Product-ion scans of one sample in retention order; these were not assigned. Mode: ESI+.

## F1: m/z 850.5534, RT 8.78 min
++++ >60%: 146.9827, 782.5667 | +++ 25-60%: 599.4972, 723.4943, 724.4985, 783.5700 | ++ 5-25%: 164.9943, 184.0746, 478.3045, 577.4608, 577.5161, 578.5157, 600.4930, 600.5410, 723.3810, 723.5642, 724.4199, 725.4927, 782.4047, 783.3303, 783.4964, 784.5597

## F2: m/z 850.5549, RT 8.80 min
++++ >60%: 146.9827, 782.5688 | +++ 25-60%: 599.5004, 723.4988, 783.5654 | ++ 5-25%: 147.9752, 184.0739, 265.2496, 577.4449, 577.5142, 578.5141, 600.4467, 600.5011, 724.4996, 725.4510, 780.5381, 782.4408, 783.4766, 784.5611 | + <5%: 504.3344, 579.5233, 598.4830

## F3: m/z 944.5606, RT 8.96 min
++++ >60%: 146.9829, 808.5787 | +++ 25-60%: 625.5166, 749.4849, 749.5157, 750.5073, 809.5814 | ++ 5-25%: 465.2371, 603.5376, 625.4678, 626.5074, 627.5221, 723.4849, 749.4302, 750.3695, 750.4465, 808.4579, 809.4689, 810.4781, 810.5317, 810.5839, 876.5662

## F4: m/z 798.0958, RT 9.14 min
++++ >60%: 184.0750 | +++ 25-60%: 146.9837, 782.5668 | ++ 5-25%: 185.0756, 599.5003, 625.5167, 626.5182, 723.4948, 724.4960, 737.5081, 749.5150, 750.5208, 783.5718, 786.6001, 787.6111, 796.5809 | + <5%: 577.5245, 600.4942, 603.5208, 613.5151, 784.5676, 795.5798

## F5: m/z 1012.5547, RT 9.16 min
++++ >60%: 808.5845 | +++ 25-60%: 625.5171, 749.5178, 809.5967 | ++ 5-25%: 146.9843, 184.0796, 603.5322, 604.5414, 625.4544, 626.5270, 723.4882, 750.4318, 750.4797, 750.5298, 751.5164, 782.4963, 808.4484, 808.5031, 810.5842, 876.5059, 876.5465 | + <5%: 751.4668

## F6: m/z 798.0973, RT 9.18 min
++++ >60%: 184.0747 | +++ 25-60%: 146.9827, 782.5685 | ++ 5-25%: 185.0775, 599.4992, 600.5090, 603.5324, 613.5220, 625.5098, 626.5184, 723.4854, 737.5059, 749.5144, 750.5146, 783.5714, 786.6028, 787.6039, 794.5779, 795.5659, 796.5853 | + <5%: 751.5126, 788.6049

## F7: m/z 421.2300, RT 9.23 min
++++ >60%: 146.9855, 221.0546, 321.1459, 421.2278 | ++ 5-25%: 141.0607, 164.9911, 179.1124, 203.0445, 277.2044, 322.1406

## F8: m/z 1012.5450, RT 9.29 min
++++ >60%: 808.5897, 809.5876 | +++ 25-60%: 146.9846 | ++ 5-25%: 604.5354, 625.5161, 626.4997, 723.4954, 749.5084, 750.4218, 750.5272, 751.5246, 782.5748, 806.5386, 808.3639, 809.4489, 810.5021, 810.5795, 876.5530, 877.5967 | + <5%: 605.5651, 749.4131, 784.5584

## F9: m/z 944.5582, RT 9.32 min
++++ >60%: 808.5790 | +++ 25-60%: 146.9832, 625.5150, 749.5123, 809.5931 | ++ 5-25%: 164.9899, 603.5139, 626.5198, 749.4346, 750.5141, 751.5148, 810.5934 | + <5%: 147.9893, 599.5026, 604.5291, 625.3756, 627.5167, 808.4158

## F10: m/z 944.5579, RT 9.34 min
++++ >60%: 808.5828 | +++ 25-60%: 146.9849, 625.5168, 749.5063, 809.5920 | ++ 5-25%: 603.5428, 604.5325, 626.5151, 750.5081, 751.5299, 810.6002 | + <5%: 146.9517, 164.9915, 625.4217, 627.5191, 782.5449, 809.4456

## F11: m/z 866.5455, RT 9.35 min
++++ >60%: 808.5777 | +++ 25-60%: 146.9827, 625.5172, 749.5112, 809.5967 | ++ 5-25%: 184.0745, 603.5237, 613.5093, 625.4147, 626.5139, 723.4877, 737.5136, 749.4261, 750.4296, 750.5192, 751.5203, 782.5587, 783.5319, 796.5875, 809.5258, 810.5722, 866.5535

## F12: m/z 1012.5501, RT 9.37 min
++++ >60%: 808.5833 | +++ 25-60%: 749.5063, 809.5801 | ++ 5-25%: 146.9831, 625.5237, 626.4808, 626.5428, 750.4821, 750.5249, 808.4080, 808.4521, 810.5798, 876.5833 | + <5%: 226.9475, 603.5343, 723.4024, 782.5833, 783.5757, 809.4587, 810.5139, 876.5331

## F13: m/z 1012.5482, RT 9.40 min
++++ >60%: 808.5847 | +++ 25-60%: 749.5135, 809.5873 | ++ 5-25%: 146.9823, 603.5328, 625.5168, 626.5153, 750.5054, 782.5786, 808.4867, 810.5939, 876.5539 | + <5%: 603.4727, 625.4318, 723.5090, 749.4086, 750.3752, 751.5203, 808.4158, 809.2740, 809.4191, 877.6050

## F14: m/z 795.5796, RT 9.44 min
++++ >60%: 184.0747 | +++ 25-60%: 146.9838, 782.5677 | ++ 5-25%: 185.0789, 577.5200, 599.5004, 600.5073, 603.5381, 613.5150, 625.5184, 626.5183, 723.4905, 724.5015, 737.5083, 738.5101, 749.4137, 749.5134, 750.5135, 783.5672, 786.6038, 787.6078, 795.5693

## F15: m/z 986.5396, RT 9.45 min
++++ >60%: 782.5743 | +++ 25-60%: 146.9830, 723.4955, 783.5698 | ++ 5-25%: 184.0433, 184.0775, 577.5197, 599.4972, 600.5060, 724.4639, 724.5239, 780.5278, 782.4202, 784.4557, 784.5859, 808.5952, 809.5955, 850.5519 | + <5%: 335.1592, 603.5197, 726.4892, 749.5188

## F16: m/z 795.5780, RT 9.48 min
++++ >60%: 184.0743 | +++ 25-60%: 146.9838, 782.5705 | ++ 5-25%: 599.5051, 613.5135, 625.5120, 626.5248, 723.4934, 724.5002, 735.4921, 737.5092, 738.5085, 749.5173, 750.5194, 783.5598, 784.5832, 786.5372, 786.5977, 787.6089, 795.5800 | + <5%: 577.5213, 600.5114

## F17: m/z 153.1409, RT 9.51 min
++++ >60%: 153.1409 | ++ 5-25%: 96.0835, 98.0850, 110.0671, 111.0973, 123.0727, 125.1140

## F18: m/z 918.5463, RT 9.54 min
++++ >60%: 146.9832, 782.5657 | +++ 25-60%: 599.5041, 723.5007, 724.4988, 783.5703 | ++ 5-25%: 164.9935, 239.2418, 441.2352, 577.5231, 600.5011, 601.3996, 601.5089, 721.4610, 722.4730, 723.4036, 782.3202, 782.4496, 784.4653, 784.5715 | + <5%: 780.5260, 781.5356

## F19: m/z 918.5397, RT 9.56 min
++++ >60%: 146.9831, 782.5711 | +++ 25-60%: 599.5001, 723.4938, 783.5781 | ++ 5-25%: 184.0732, 526.3243, 577.5086, 600.5035, 601.5069, 724.4968, 782.4214, 782.4958, 784.5060, 784.5675, 808.5811 | + <5%: 147.9780, 164.9926, 626.4945, 749.4703, 781.4921, 781.5575

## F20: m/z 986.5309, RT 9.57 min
++++ >60%: 782.5690 | +++ 25-60%: 146.9823, 599.4912, 783.5795 | ++ 5-25%: 184.0716, 189.0215, 216.9245, 577.5160, 578.5076, 600.5157, 601.5064, 723.4510, 723.4919, 724.5001, 780.5186, 782.3868, 784.5684, 808.5973, 809.5818, 850.5350, 851.5769 | + <5%: 808.5064

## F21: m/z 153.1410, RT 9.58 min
++++ >60%: 153.1377 | ++ 5-25%: 96.0853, 98.0902, 111.0980, 121.0916, 125.1110, 126.0972

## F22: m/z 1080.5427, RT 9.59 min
++++ >60%: 808.5881 | +++ 25-60%: 749.5112, 809.5897 | ++ 5-25%: 146.9846, 184.0671, 226.9503, 362.9274, 625.5332, 723.5025, 750.5114, 782.5784, 783.5733, 810.5488, 810.6078 | + <5%: 111.1173, 158.9652, 603.5087, 724.4954, 726.3907, 750.3937, 809.4308, 876.5881

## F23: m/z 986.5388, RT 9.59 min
++++ >60%: 782.5664 | +++ 25-60%: 146.9833, 723.4879, 783.5695 | ++ 5-25%: 164.9949, 184.0771, 421.2349, 467.2497, 578.5218, 599.4548, 599.4797, 599.5207, 600.5208, 625.5120, 721.4699, 724.4822, 749.4998, 784.5846, 808.5690, 808.6108, 809.5410, 850.5335

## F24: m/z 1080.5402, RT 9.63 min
++++ >60%: 808.5847, 809.5909 | +++ 25-60%: 146.9851, 749.4966 | ++ 5-25%: 226.9514, 294.9424, 625.4589, 625.5146, 750.5240, 751.5066, 782.5591, 783.5827, 808.4315, 809.4607, 810.5895, 811.5609, 876.5747, 877.5916, 878.5844 | + <5%: 599.5180, 808.3718, 877.5388

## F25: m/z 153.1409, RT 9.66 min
++++ >60%: 153.1413 | ++ 5-25%: 125.1066 | + <5%: 96.0542, 98.0872, 108.0817, 112.0985, 123.0990, 125.0748, 137.0984, 137.1148

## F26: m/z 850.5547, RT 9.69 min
++++ >60%: 146.9836, 782.5692 | +++ 25-60%: 577.5158, 599.4932, 723.4919, 783.5659 | ++ 5-25%: 164.9973, 184.0757, 441.2358, 578.5256, 600.4991, 724.4973, 725.5004, 780.5540, 784.5594 | + <5%: 467.2506, 578.4418, 597.4767, 601.5034, 723.3314, 782.3754, 782.4224

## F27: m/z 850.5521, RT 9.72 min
++++ >60%: 146.9828, 782.5665 | +++ 25-60%: 577.5145, 599.4966, 723.4887, 724.4999, 783.5662 | ++ 5-25%: 164.9942, 467.2567, 578.5205, 597.4623, 600.5031, 601.4883, 723.3898, 725.4957, 780.5452, 784.5117, 784.5721 | + <5%: 467.2310, 598.4835, 600.4291, 722.4786

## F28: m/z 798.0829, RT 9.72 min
++++ >60%: 184.0749 | +++ 25-60%: 146.9829, 749.5080, 782.5655, 796.5792 | ++ 5-25%: 185.0737, 591.5342, 599.4997, 600.4845, 603.5311, 613.5087, 625.5150, 626.5186, 723.4901, 724.4920, 737.5045, 738.5234, 750.5113, 783.5651, 786.5973, 787.5976, 794.5627

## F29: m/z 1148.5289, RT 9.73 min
++++ >60%: 808.5778 | +++ 25-60%: 184.0730, 809.5708 | ++ 5-25%: 146.9859, 226.9548, 723.4971, 724.5021, 749.5074, 750.4389, 750.5176, 782.4926, 782.5643, 783.5031, 783.5593, 796.5267, 808.3593, 808.4785, 810.5670, 810.5956, 876.5602, 878.5949 | + <5%: 877.5664

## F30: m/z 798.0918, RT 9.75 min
++++ >60%: 184.0752 | +++ 25-60%: 146.9858, 749.5134, 782.5657, 796.5832 | ++ 5-25%: 185.0768, 591.5367, 599.4989, 600.5040, 613.5153, 625.4535, 625.5140, 626.5173, 723.4905, 724.4990, 737.5128, 738.5119, 750.5115, 783.5685, 786.5916, 787.6022, 794.5638

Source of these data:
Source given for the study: animalia
Mass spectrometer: maXis
Preparation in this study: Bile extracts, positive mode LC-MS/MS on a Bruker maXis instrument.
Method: positive mode LC-MS/MS, maXis
Material: bile
Dataset: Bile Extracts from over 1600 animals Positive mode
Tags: Bile Acids, Animals, Bile Salts
Accession: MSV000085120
